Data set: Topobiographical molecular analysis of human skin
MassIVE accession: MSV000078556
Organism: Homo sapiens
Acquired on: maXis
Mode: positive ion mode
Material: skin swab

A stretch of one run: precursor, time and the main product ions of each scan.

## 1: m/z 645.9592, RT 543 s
  Ion m/z rel. int.
  645.952      9999
  173.152      1583
  642.453      1232
  637.437      1130
  640.990       954
  641.488       944
  641.943       824
  117.089       759
  637.947       685
  638.442       611
  642.945       583
  115.110       574
  231.195       463
  175.130       361
  626.975       305
  638.948       305
  639.445       305
  643.961       305

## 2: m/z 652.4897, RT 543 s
  Ion m/z rel. int.
  649.505      9999
  650.005      7797
  650.509      5004
  652.483      4558
  173.153      1048
  648.931       828
  649.433       812
  640.997       775
  117.090       676
  649.937       671
  115.112       597
  626.974       576
  641.497       545
  641.996       372
  231.194       319
  650.422       283
  650.931       283
  243.179       257

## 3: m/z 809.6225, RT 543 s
  Ion m/z rel. int.
  809.613      9999
  640.950      3867
  117.092      2815
  233.175      2564
  640.442      2437
  173.153      2354
  115.110      2311
  175.132      2227
  231.195      1597
  186.125      1471
  185.146      1387
  806.072      1387
  298.750      1344
  115.075      1134
  691.400      1134
  174.139      1092
  632.428      1009
  765.756      1009

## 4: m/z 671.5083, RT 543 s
  Ion m/z rel. int.
  640.948      9999
  640.443      7201
  669.425      3908
  669.942      2605
  173.155      2337
  641.451      2337
  669.488      1992
  117.092      1494
  641.959      1302
  115.110      1149
  638.432      1034
  114.062       958
  245.140       958
  270.214       958
  662.986       958
  664.001       958
  231.211       920
  579.390       920

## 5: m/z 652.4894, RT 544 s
  Ion m/z rel. int.
  650.007      9999
  649.504      8700
  650.506      4182
  652.485      3640
  648.933       888
  640.990       734
  641.992       617
  173.154       610
  626.972       600
  115.110       556
  231.194       529
  649.930       499
  649.431       476
  641.497       462
  233.171       248
  174.159       218
  337.100       211
  650.435       211

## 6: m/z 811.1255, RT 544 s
  Ion m/z rel. int.
  809.614      9999
  640.446      3420
  173.151      2917
  117.090      2307
  640.938      1804
  641.443      1512
  648.932      1114
  725.415      1114
  175.132      1008
  809.377       769
  231.197       743
  808.970       716
  809.097       716
  159.136       690
   99.078       663
  487.328       663
  807.388       663
  177.111       637

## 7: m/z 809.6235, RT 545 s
  Ion m/z rel. int.
  640.442      9999
  640.936      7412
  115.112      5432
  117.091      3535
  231.194      3535
  173.153      3275
  775.545      3275
  175.131      2930
  807.601      2759
  261.227      2672
  651.431      2672
  641.454      2587
  803.068      2587
  101.099      2500
  270.226      2414
  371.248      2414
  115.081      2327
  299.246      2327

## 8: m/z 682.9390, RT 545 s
  Ion m/z rel. int.
  640.444      9999
  640.946      7485
  682.931      4802
  641.445      4338
  641.952      1423
  680.496      1192
  648.436      1126
  246.055      1027
  679.994       927
  627.973       894
  678.912       894
  648.907       828
  674.952       828
  680.629       828
  181.051       795
  189.021       795
  600.355       795
  675.847       795

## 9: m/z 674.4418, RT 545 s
  Ion m/z rel. int.
  640.440      9999
  640.942      3589
  641.444      2888
  671.496      1310
  642.458      1219
  674.449      1196
  672.007      1083
  674.435      1061
  662.977       948
  173.152       857
  654.931       857
  641.937       790
  648.424       790
  670.929       767
  184.886       722
  672.498       700
  627.484       587
  641.509       587

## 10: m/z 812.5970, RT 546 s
  Ion m/z rel. int.
  810.113      9999
  809.615      9306
  810.619      7925
  812.594      7533
  640.441      4849
  640.941      1939
  641.450      1883
  115.112      1746
  173.153      1635
  175.132      1219
  233.176      1191
  301.224      1108
  809.117      1025
  810.376      1025
  231.194       997
  485.343       859
  809.878       831
  726.438       803

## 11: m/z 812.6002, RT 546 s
  Ion m/z rel. int.
  810.114      9999
  809.612      9472
  810.616      9023
  812.594      3950
  640.446      2159
  173.152      1955
  115.110      1833
  640.946      1772
  117.089      1262
  233.172      1262
  175.132      1242
  801.105       896
  725.428       855
  232.201       835
  641.441       693
  291.205       652
  810.505       631
  803.537       590

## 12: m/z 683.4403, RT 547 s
  Ion m/z rel. int.
  640.443      9999
  640.949      6054
  683.437      3515
  641.441      2707
  641.959       950
  680.996       831
  679.988       784
  627.478       760
  641.919       736
  642.450       665
  641.023       641
  680.503       618
  681.491       618
  257.197       594
  648.936       594
  658.388       594
  679.415       594
  586.398       546

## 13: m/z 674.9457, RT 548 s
  Ion m/z rel. int.
  640.946      9999
  640.445      7607
  641.445      2842
  641.948      1974
  672.496      1632
  655.440      1131
  337.106      1105
  654.928      1079
  671.500      1079
  672.543      1079
  674.950       947
  663.500       895
  671.427       895
  365.138       763
  672.001       737
  115.075       710
  175.952       684
  288.687       684

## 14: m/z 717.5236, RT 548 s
  Ion m/z rel. int.
  714.531      9999
  715.038      8598
  640.444      8520
  715.537      7353
  717.514      7040
  640.944      6694
  641.439      2490
  638.469      1439
  649.426      1439
  715.615      1439
  233.170      1401
  706.023      1401
  157.121      1362
  637.953      1362
  638.954      1323
  714.419      1323
  641.961      1206
  648.937      1128

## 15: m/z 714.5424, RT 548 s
  Ion m/z rel. int.
  714.538      9999
  640.441      3759
  712.506      2340
  712.012      2246
  640.939      2080
  713.004      1584
  641.956      1512
  641.449      1182
  648.939      1088
  157.120       969
  637.967       969
  284.218       898
  711.514       898
  431.267       875
  233.169       851
  710.905       828
  712.409       828
  630.485       709

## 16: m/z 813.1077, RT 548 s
  Ion m/z rel. int.
  810.116      9999
  810.617      6796
  809.614      6547
  811.117      2724
  115.111      1655
  173.153      1520
  640.944       917
  231.195       792
  640.451       638
  175.128       521
  291.216       485
  641.452       431
  801.099       423
  101.096       405
  117.090       387
  232.199       378
  234.179       378
  272.201       369

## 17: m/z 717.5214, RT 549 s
  Ion m/z rel. int.
  714.541      9999
  640.443      6142
  715.039      5117
  715.539      3598
  640.943      1168
  706.526      1145
  638.474      1005
  117.087       981
  708.518       888
  641.453       724
  151.095       631
  715.981       631
  110.105       608
  570.362       608
  707.569       608
  206.137       561
  320.228       561
  361.938       561

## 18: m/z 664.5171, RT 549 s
  Ion m/z rel. int.
  664.509      9999
  173.156      2553
  661.831      1915
  658.503      1830
  662.492      1787
  660.984      1744
  115.113      1701
  233.176      1575
  656.487      1575
  117.091      1489
   99.079      1446
  277.935      1404
  299.736      1319
  269.724      1149
  342.221      1106
  659.149      1106
  175.129      1064
  231.199      1064

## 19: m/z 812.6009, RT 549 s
  Ion m/z rel. int.
  810.118      9999
  809.613      7773
  812.593      6479
  810.618      5000
  173.152      1606
  117.091       686
  115.111       675
  233.174       492
  231.194       489
  802.099       377
  371.245       362
  801.094       332
  175.133       309
  640.946       302
  174.157       287
  641.452       246
  640.433       213
  809.322       201

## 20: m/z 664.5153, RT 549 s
  Ion m/z rel. int.
  664.507      9999
  656.494      1290
  655.995      1048
  662.504      1048
  658.797      1028
  173.151       988
  627.473       887
  662.853       887
  661.480       826
  115.112       766
  233.176       726
  495.278       705
  658.475       685
  117.088       665
  282.278       665
  311.290       645
  291.219       625
  563.393       585

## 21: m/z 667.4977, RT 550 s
  Ion m/z rel. int.
  664.510      9999
  665.008      8417
  667.489      6157
  665.513      4963
  655.995      2086
  117.090      1759
  173.156      1103
  640.449      1058
  664.155       954
  663.492       909
  656.499       805
  665.820       760
  298.739       715
  231.194       685
  658.967       671
  174.154       611
  282.279       581
  311.218       581

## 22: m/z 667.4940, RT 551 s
  Ion m/z rel. int.
  664.511      9999
  665.013      8339
  667.490      6850
  665.513      4687
  173.153      1666
  656.498      1210
  655.997      1058
  657.005       727
  233.174       710
  270.223       584
  117.091       533
  231.195       507
  175.131       465
  658.971       465
  115.112       431
  665.800       406
  659.473       338
  405.323       321

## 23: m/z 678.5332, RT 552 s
  Ion m/z rel. int.
  678.525      9999
  337.105      2839
  365.136      2771
  366.137      1241
  675.984      1241
  675.469      1153
  674.967       820
  676.959       820
  339.100       776
  589.407       665
  123.042       643
  670.007       643
  155.135       621
  641.445       621
  403.226       599
  305.081       554
  675.831       532
  676.421       532

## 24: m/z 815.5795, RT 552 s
  Ion m/z rel. int.
  812.595      9999
  813.097      8461
  812.094      7797
  813.594      2866
  815.573      2722
  173.153      1280
  231.195       505
  811.621       484
  174.158       390
  487.318       369
  737.508       307
  115.111       302
  311.222       302
  116.114       260
  543.374       245
  812.292       229
  388.271       218
  243.170       208

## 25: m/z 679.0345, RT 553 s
  Ion m/z rel. int.
  679.025      9999
  365.131      3174
  173.153      1438
  337.100      1438
  115.110      1385
  670.016      1333
  677.452      1262
  366.136      1157
  231.192       947
  675.479       947
  677.533       912
  675.979       842
  674.973       824
  233.169       771
  677.500       719
  347.280       684
  676.460       649
  232.197       596

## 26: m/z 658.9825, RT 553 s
  Ion m/z rel. int.
  655.997      9999
  656.495      9066
  173.153      6996
  656.997      5829
  231.193      4548
  269.717      3703
  658.974      3498
  117.090      3381
  298.740      3293
  299.237      3091
  289.233      2362
  175.132      2303
  115.111      2245
  272.198      1953
  414.824      1924
  233.173      1866
  241.200      1837
  347.277      1691

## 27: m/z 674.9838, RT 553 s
  Ion m/z rel. int.
  674.974      9999
  670.968      4045
  115.111      2810
  670.518      2023
  672.484      1835
  671.470      1798
  365.131      1498
  671.952      1498
  670.016      1461
  173.154      1423
  337.106      1385
  666.960      1273
  671.994      1199
  356.790      1048
  459.861      1011
  270.214       973
  512.626       973
  641.427       973

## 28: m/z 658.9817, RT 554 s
  Ion m/z rel. int.
  655.996      9999
  656.497      8451
  173.152      6557
  658.974      4567
  233.175      3669
  656.999      3515
  231.195      3042
  298.739      2607
  269.718      2578
  115.110      2258
  117.089      2237
  272.197      1938
  175.133      1598
  289.234      1535
  174.155      1422
  243.175      1299
  270.222      1257
  328.261      1227

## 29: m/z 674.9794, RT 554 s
  Ion m/z rel. int.
  674.974      9999
  365.135      1772
  671.475      1449
  173.153      1238
  671.974      1153
  670.963      1069
  117.091       942
  115.111       759
  231.192       717
  672.491       717
  640.433       661
  337.108       619
  251.159       562
  670.010       548
  670.515       548
  666.973       520
  175.133       478
  589.479       450

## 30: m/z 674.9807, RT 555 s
  Ion m/z rel. int.
  674.976      9999
  671.473      2367
  670.967      1697
  115.109      1294
  173.153      1294
  670.004      1027
  666.458       844
  117.090       651
  337.098       495
  667.461       495
  666.961       486
  338.224       468
  670.515       459
  671.973       449
  233.173       440
  367.250       385
  231.189       321
  640.442       321

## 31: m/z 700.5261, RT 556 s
  Ion m/z rel. int.
  669.466      9999
  700.519      8774
  669.967      4345
  698.453      3081
  670.474      3037
  670.971      2447
  698.950      1983
  697.519      1518
  249.162      1266
  173.155      1182
  681.410      1139
  310.224      1097
  352.884      1097
  532.820      1055
  666.958      1012
  697.001      1012
  694.462       970
  131.066       928

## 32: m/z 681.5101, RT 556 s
  Ion m/z rel. int.
  678.527      9999
  679.028      7280
  679.530      4526
  681.506      3789
  173.153       763
  677.956       724
  678.457       655
  115.111       518
  678.954       467
  670.012       377
  231.195       344
  117.090       335
  656.498       320
  671.015       290
  655.995       281
  670.514       278
  337.103       222
  365.136       209

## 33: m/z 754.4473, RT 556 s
  Ion m/z rel. int.
  669.967      9999
  669.464      9770
  670.470      4216
  670.965      2676
  754.449      1136
  751.533       934
  752.079       909
  670.601       859
  671.474       859
  751.582       682
  731.143       657
  752.579       657
  690.481       631
  680.454       606
  737.598       606
  309.269       581
  483.329       581
  640.946       581

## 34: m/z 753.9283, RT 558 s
  Ion m/z rel. int.
  669.964      9999
  669.465      9940
  670.466      5190
  670.972      1490
  752.068      1151
  669.566       660
  751.574       622
  385.219       528
  677.443       528
  711.945       509
  506.392       472
  269.724       453
  587.222       453
  668.856       453
  669.763       453
  667.995       434
  668.214       434
  668.435       434

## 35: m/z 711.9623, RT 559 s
  Ion m/z rel. int.
  669.463      9999
  711.953      7880
  669.969      7240
  670.462      5424
  670.967      1606
  709.526      1333
  687.420      1212
  710.013      1061
  677.453      1030
  233.171       909
  117.093       788
  234.174       788
  115.111       757
  215.142       757
  678.947       757
  261.140       727
  606.955       727
  669.570       697

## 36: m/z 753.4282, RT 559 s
  Ion m/z rel. int.
  669.965      9999
  669.464      9828
  670.464      3554
  670.965      1965
  671.470      1333
  749.948       649
  751.560       598
  749.600       564
  245.180       513
  669.880       513
  690.465       496
  669.749       478
  595.475       461
  678.465       461
  269.717       427
  681.458       427
  713.398       427
  748.882       427

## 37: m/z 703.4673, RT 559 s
  Ion m/z rel. int.
  669.464      9999
  669.967      7753
  670.464      4443
  670.968      2121
  365.132      1590
  703.463      1413
  668.974      1288
  701.018      1262
  700.519      1212
  656.009      1136
  699.439      1061
  701.513       884
  670.529       808
  700.932       808
  386.797       732
  700.456       682
  117.088       581
  398.144       581

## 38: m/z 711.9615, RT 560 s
  Ion m/z rel. int.
  669.462      9999
  669.966      5151
  670.468      4606
  711.954      3091
  670.968      1515
  365.136      1091
  367.142      1061
  709.513      1030
  366.136       939
  687.422       939
  677.422       909
  710.020       879
  269.110       818
  677.957       818
  115.111       788
  657.908       727
  117.092       697
  157.112       697

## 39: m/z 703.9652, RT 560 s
  Ion m/z rel. int.
  669.466      9999
  670.464      5971
  669.963      5825
  365.133      1822
  703.965      1343
  701.507       887
  701.022       839
  670.972       695
  366.136       671
  101.097       648
  683.986       623
  700.526       623
  669.201       600
  682.952       576
  683.944       576
  692.488       576
  700.068       576
  101.059       551

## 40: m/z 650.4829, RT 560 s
  Ion m/z rel. int.
  173.152      9999
  233.173      3584
  231.195      2995
  291.216      2763
  175.131      2673
  115.111      2157
  650.484      1943
  117.090      1782
  289.233      1409
  232.199      1283
  465.339      1283
  174.153      1247
  203.163      1212
  115.074      1194
  407.293      1158
  349.258      1034
  337.099       856
  495.366       802

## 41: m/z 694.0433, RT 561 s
  Ion m/z rel. int.
  692.536      9999
  669.459      9855
  656.488      7943
  291.220      6620
  231.200      6471
  117.089      6179
  690.524      5881
  690.460      5738
  691.496      4118
  173.149      3971
  218.926      3823
  298.745      3823
  365.792      3530
  429.256      3530
  661.445      3530
  115.069      3382
  243.074      3382
  391.814      3382

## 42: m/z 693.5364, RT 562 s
  Ion m/z rel. int.
  693.534      9999
  173.152      1530
  685.019      1412
  685.519      1372
  115.111      1294
  117.092      1236
  690.508       981
  327.759       765
  678.487       706
  255.152       647
  691.481       588
  689.975       510
  231.192       490
  301.215       490
  687.523       490
  349.260       471
  233.174       451
  365.135       451

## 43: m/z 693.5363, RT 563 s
  Ion m/z rel. int.
  693.533      9999
  685.017      1174
  173.153       813
  117.090       526
  175.131       393
  115.111       366
  269.719       356
  685.519       303
  689.992       298
  687.491       276
  298.735       255
  691.026       250
  691.514       223
  233.169       207
  687.998       202
  385.801       197
  289.233       186
  686.036       186

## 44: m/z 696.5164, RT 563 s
  Ion m/z rel. int.
  693.533      9999
  694.032      8622
  696.510      8134
  694.535      5424
  685.518      1824
  173.153      1120
  115.110       928
  233.172       904
  117.092       896
  175.134       632
  686.015       624
  685.019       528
  687.508       480
  447.291       416
  231.195       408
  299.237       376
  272.195       368
  298.741       360

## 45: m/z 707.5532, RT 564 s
  Ion m/z rel. int.
  707.547      9999
  365.133      6478
  283.256      3675
  115.110      2213
  703.999      2173
  669.963      2134
  704.993      2094
  552.303      1619
  366.136      1580
  704.603      1541
  291.243      1383
  367.137      1304
  699.046      1146
  261.208      1106
  705.491      1106
  284.812      1027
  165.114       988
  298.728       948

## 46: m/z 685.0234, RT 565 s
  Ion m/z rel. int.
  685.015      9999
  683.168      5643
  173.151      5036
  233.178      3180
  298.741      2965
  231.194      2858
  405.322      2786
  682.834      2786
  115.110      2679
  683.498      2607
  681.010      2572
  117.091      2393
  356.785      2357
  269.718      2214
  175.131      2178
  681.850      2071
  385.794      2000
  272.201      1892

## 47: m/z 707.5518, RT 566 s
  Ion m/z rel. int.
  707.547      9999
  704.498      1952
  365.136      1678
  703.998      1404
  705.000      1096
  705.492       710
  705.995       668
  173.150       625
  115.111       574
  117.088       557
  366.138       514
  233.173       411
  283.265       377
  174.157       325
  700.026       283
  177.117       248
  685.049       248
  639.945       240

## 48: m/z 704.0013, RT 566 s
  Ion m/z rel. int.
  703.992      9999
  699.991      3697
  173.154      2979
  365.135      2779
  700.497      2664
  117.091      1804
  175.135      1776
  115.111      1604
  695.993      1604
  231.192      1490
  701.002      1346
  366.135      1318
  255.229      1260
  701.487      1203
  699.049      1146
  696.484      1060
  699.490       945
  701.524       831

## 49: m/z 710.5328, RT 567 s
  Ion m/z rel. int.
  707.547      9999
  708.049      8446
  708.549      4653
  710.528      3471
  115.112       888
  365.136       888
  173.153       728
  117.090       701
  706.980       693
  707.486       666
  699.525       515
  366.143       506
  699.021       462
  708.631       444
  707.982       435
  231.196       426
  495.275       426
  706.473       426

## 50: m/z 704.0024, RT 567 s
  Ion m/z rel. int.
  703.995      9999
  699.988      3032
  700.496      2163
  115.111      2098
  365.133      1516
  173.152      1503
  699.030       687
  700.993       660
  695.490       570
  699.492       557
  117.090       518
  685.011       505
  174.150       466
  702.042       466
  231.199       453
  503.292       428
  702.491       414
  699.540       402

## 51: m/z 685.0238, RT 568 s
  Ion m/z rel. int.
  685.018      9999
  173.152      6468
  231.194      2731
  298.738      2355
  115.111      2241
  269.719      2241
  327.761      1994
  289.235      1786
  356.780      1592
  233.173      1488
  270.219      1097
  175.131      1074
  117.090      1047
  301.216       980
  328.261       870
  299.240       769
  232.198       766
  174.154       749

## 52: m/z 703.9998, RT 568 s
  Ion m/z rel. int.
  703.997      9999
  699.988      3940
  173.152      2263
  700.490      2157
  365.135      1122
  700.993      1074
  115.110       776
  231.196       776
  291.221       767
  117.089       729
  701.511       709
  281.250       575
  695.987       575
  699.534       556
  699.490       508
  696.597       384
  699.038       374
  307.256       345

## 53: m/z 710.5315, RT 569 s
  Ion m/z rel. int.
  708.047      9999
  707.546      7714
  710.525      3962
  708.551      3393
  706.979       869
  707.474       757
  707.974       546
  699.541       497
  173.154       490
  699.036       413
  174.152       327
  117.090       309
  115.110       306
  700.034       264
  706.474       254

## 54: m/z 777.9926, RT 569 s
  Ion m/z rel. int.
  698.485      9999
  698.988      6952
  699.489      3108
  696.508      1677
  700.480      1411
  696.004      1288
  699.986      1227
  775.051      1207
  697.005      1084
  775.564      1043
  694.033       940
  775.276       900
  697.473       654
  532.408       593
  173.157       572
  774.570       572
  776.070       572
  186.119       552

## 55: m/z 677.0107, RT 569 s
  Ion m/z rel. int.
  173.153      9999
  231.195      5400
  233.174      4719
  115.111      4333
  175.132      3840
  289.238      2467
  117.090      2066
  365.140      1839
  465.343      1160
  232.188      1067
  291.216      1000
  349.258       987
  174.154       973
  203.160       880
  673.965       880
  523.383       746
  639.472       746
  173.117       707

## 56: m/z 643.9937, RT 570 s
  Ion m/z rel. int.
  643.989      9999
  642.453      5311
  640.439      4160
  642.485      3187
  233.176      3097
  231.198      3010
  270.221      2567
  269.726      2302
  312.287      2302
  637.137      2302
  641.492      2302
  634.315      2213
  115.111      2124
  235.185      2124
  103.038      2035
  241.197      2035
  291.206      2035
  506.357      2035

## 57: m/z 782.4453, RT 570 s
  Ion m/z rel. int.
  698.986      9999
  698.485      9521
  699.493      5322
  699.988      2220
  697.027       697
  780.581       679
  779.438       642
  706.985       624
  707.967       624
  413.310       495
  711.484       495
  780.033       495
  455.341       459
  658.608       459
  690.633       459
  295.921       440
  445.325       440
  503.320       440

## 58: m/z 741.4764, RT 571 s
  Ion m/z rel. int.
  698.488      9999
  698.992      5107
  699.489      3967
  741.480      3159
  739.557       926
  739.906       903
  699.989       784
  738.544       760
  621.422       713
  698.335       713
  706.460       689
  115.107       665
  737.518       641
  739.225       641
  117.092       594
  115.070       570
  706.988       570
  735.225       570

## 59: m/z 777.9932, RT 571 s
  Ion m/z rel. int.
  698.487      9999
  698.987      7387
  696.005      3686
  696.515      2484
  699.488      2324
  775.565      1522
  697.017      1282
  776.062      1202
  699.983      1089
  693.537       881
  694.022       801
  695.030       801
  697.512       769
  775.043       753
  231.190       657
  707.479       577
  694.520       561
  173.152       497

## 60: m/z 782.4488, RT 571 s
  Ion m/z rel. int.
  698.989      9999
  698.487      8466
  699.488      4004
  699.986      2064
  700.487       906
  780.584       516
  697.009       502
  696.027       488
  779.608       474
  365.127       460
  697.477       418
  741.443       418
  782.446       404
  195.152       377
  402.776       363
  435.806       363
  289.235       349
  534.618       349

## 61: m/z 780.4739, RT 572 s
  Ion m/z rel. int.
  698.988      9999
  698.484      9774
  699.489      2946
  696.513      2795
  696.009      1935
  699.988      1161
  697.016       537
  697.518       524
  778.551       499
  777.925       487
  687.991       449
  778.037       437
  706.970       412
  700.489       362
  710.974       362
  678.404       349
  698.382       349
  328.759       312

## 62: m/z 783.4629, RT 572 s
  Ion m/z rel. int.
  698.484      9999
  698.988      9696
  699.485      5253
  783.462      1846
  699.993      1443
  780.081       839
  283.261       671
  780.598       621
  704.477       554
  700.503       537
  706.971       503
  706.471       436
  750.118       419
  697.592       403
  781.083       403
  257.252       386
  697.520       386
  740.968       386

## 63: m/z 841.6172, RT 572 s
  Ion m/z rel. int.
  838.632      9999
  839.136      6738
  839.641      6142
  841.614      6142
  173.153      2314
  698.487      2167
  698.990      2167
  117.090      1810
  699.488      1365
  159.139      1246
  115.111      1187
  116.114      1187
  231.195      1127
  756.957      1039
  115.074      1009
  776.559      1009
  698.151       979
  838.551       801

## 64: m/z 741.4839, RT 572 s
  Ion m/z rel. int.
  698.487      9999
  698.986      6114
  741.479      5985
  699.489      5067
  739.900      3493
  700.003      2795
  739.221      2184
  706.464      1834
  739.548      1703
  715.453      1485
  269.251      1310
  204.093      1223
  581.425      1223
  667.511      1048
  701.612      1048
  731.004      1048
  738.654      1048
  476.665      1004

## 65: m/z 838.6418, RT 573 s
  Ion m/z rel. int.
  838.636      9999
  698.485      2371
  173.151      2308
  117.090      1340
  115.110      1258
  231.196      1093
  233.173       969
  698.989       969
  699.486       845
  694.039       824
  836.417       660
  619.440       618
  669.094       577
  195.845       557
  699.999       557
  270.224       536
   99.076       515
  118.093       515

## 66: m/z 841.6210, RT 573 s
  Ion m/z rel. int.
  838.634      9999
  839.140      8183
  841.613      5995
  839.637      4536
  173.153      2500
  115.111      1681
  698.989      1504
  698.495       885
  117.088       818
  231.194       818
  837.286       818
  698.135       774
  699.994       686
  463.377       597
  174.159       575
  773.567       575
  158.123       553
  405.323       553

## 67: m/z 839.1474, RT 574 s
  Ion m/z rel. int.
  839.139      9999
  173.153      1328
  115.110      1182
  117.090      1015
  231.195       711
  233.171       628
  698.486       586
  830.623       586
  837.635       533
  175.132       439
  408.301       439
  174.159       398
  830.115       387
  291.219       356
  659.482       356
  698.991       356
  831.131       345
  699.484       335

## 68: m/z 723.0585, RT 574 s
  Ion m/z rel. int.
  723.058      9999
  721.324      2604
  721.514      2465
  115.112      1767
  721.467      1674
  173.154      1627
  720.531      1627
  720.221      1535
  175.130      1441
  233.174      1302
  129.990      1209
  241.200      1209
  664.474      1209
  718.022      1209
   85.872      1162
  720.872      1116
  115.069      1070
  356.776      1070

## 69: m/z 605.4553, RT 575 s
  Ion m/z rel. int.
  605.451      9999
  600.110      7417
  598.450      5512
  600.448      4379
  603.795      4123
  115.111      3658
  599.769      3607
  598.790      3452
  117.091      3194
  600.788      3144
  598.120      2678
  269.719      2525
  601.423      2525
  289.241      2473
  272.192      2319
  597.958      2061
  602.090      1906
  599.450      1854

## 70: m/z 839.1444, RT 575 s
  Ion m/z rel. int.
  839.136      9999
  173.153      1204
  117.089       779
  175.132       657
  115.112       554
  698.979       386
  231.195       335
  233.172       315
  291.213       315
  289.236       290
  185.128       270
  698.482       264
  837.642       264
  830.114       232
  832.596       232
  311.220       225
  371.242       225
  157.121       206

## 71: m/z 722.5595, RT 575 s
  Ion m/z rel. int.
  722.550      9999
  173.152      2029
  231.194      1273
  115.111      1141
  714.037       809
  720.217       597
  117.089       583
  174.153       570
  233.175       517
  714.540       491
  251.181       478
  698.478       478
  720.533       478
  719.560       464
  487.433       371
  505.338       371
  715.038       371
  609.411       358

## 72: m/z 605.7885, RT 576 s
  Ion m/z rel. int.
  605.782      9999
  604.130      4609
  599.767      4199
  603.795      3447
  600.437      3174
  598.451      2867
  233.170      2015
  175.131      1980
  298.736      1912
  117.090      1844
  115.111      1605
  241.198      1605
  243.175      1502
  301.718      1502
  599.430      1502
  600.110      1468
  269.720      1434
  347.274      1434

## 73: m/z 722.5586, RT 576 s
  Ion m/z rel. int.
  722.552      9999
  117.089       721
  115.111       608
  173.153       569
  231.191       444
  714.533       374
  716.516       277
  720.537       265
  714.035       207
  720.893       207
  233.174       203
  269.713       203
  720.210       195
  174.157       183
  115.073       179
  715.533       179
  108.085       175
  719.866       164

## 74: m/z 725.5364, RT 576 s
  Ion m/z rel. int.
  722.550      9999
  723.051      9281
  725.528      6557
  723.550      5419
  115.110      1225
  173.150      1161
  233.173      1048
  117.089       927
  714.530       758
  231.191       565
  714.041       532
  174.156       460
  175.132       460
  330.248       443
  715.041       411
  722.318       403
  722.461       347
  115.077       330
